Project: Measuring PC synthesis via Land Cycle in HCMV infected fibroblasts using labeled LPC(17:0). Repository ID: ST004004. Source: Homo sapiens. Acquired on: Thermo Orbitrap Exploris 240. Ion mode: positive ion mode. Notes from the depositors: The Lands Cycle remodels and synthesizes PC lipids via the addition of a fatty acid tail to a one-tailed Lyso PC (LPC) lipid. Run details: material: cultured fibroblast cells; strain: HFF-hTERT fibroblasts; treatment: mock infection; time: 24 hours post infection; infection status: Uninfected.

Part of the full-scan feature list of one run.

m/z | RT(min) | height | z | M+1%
662.0893 | 2.47 | 6.8e5 | - | -
1189.3009 | 2.47 | 3.3e5 | - | -
641.1946 | 2.47 | 3.3e5 | - | -
668.1067 | 2.49 | 4.4e5 | - | -
598.1709 | 2.51 | 8.5e5 | - | -
676.2384 | 2.51 | 6.1e5 | - | -
608.1759 | 2.51 | 5.2e5 | - | -
486.2121 | 2.51 | 4.8e5 | - | -
524.3747 | 2.51 | 3.8e5 | - | -
358.2012 | 2.51 | 3.7e5 | - | -
1232.3236 | 2.51 | 2.9e5 | - | -
684.0937 | 2.52 | 4.9e5 | - | -
273.0910 | 2.54 | 6.7e5 | - | -
1296.1760 | 2.54 | 3.4e5 | - | -
367.2379 | 2.54 | 3.2e5 | - | -
445.1684 | 2.54 | 2.7e5 | - | -
1285.1425 | 2.55 | 3.3e5 | 1 | 100
680.2356 | 2.55 | 1.9e5 | - | -
1261.2224 | 2.56 | 1.8e5 | - | -
484.2544 | 2.57 | 1.9e5 | - | -
436.2689 | 2.59 | 2.8e5 | - | -
399.1780 | 2.59 | 2.4e5 | - | -
489.1542 | 2.60 | 2.8e5 | - | -
442.3371 | 2.60 | 2.1e5 | - | -
550.1704 | 2.61 | 6.2e5 | - | -
1295.1740 | 2.61 | 5.1e5 | - | -
1040.2813 | 2.61 | 2.9e5 | - | -
1243.2309 | 2.62 | 3.1e5 | - | -
1191.2159 | 2.63 | 5.2e5 | - | -
1174.2994 | 2.65 | 2.5e5 | - | -
760.1900 | 2.65 | 1.5e5 | - | -
374.3264 | 2.66 | 3.1e5 | - | -
641.1044 | 2.66 | 1.9e5 | - | -
1287.1440 | 2.67 | 3.5e5 | - | -
875.2587 | 2.67 | 2.9e5 | - | -
478.3159 | 2.67 | 1.9e5 | - | -
637.1896 | 2.67 | 1.7e5 | - | -
506.1808 | 2.68 | 2.2e5 | - | -
791.0444 | 2.68 | 2.2e5 | - | -
660.0751 | 2.68 | 2.0e5 | - | -
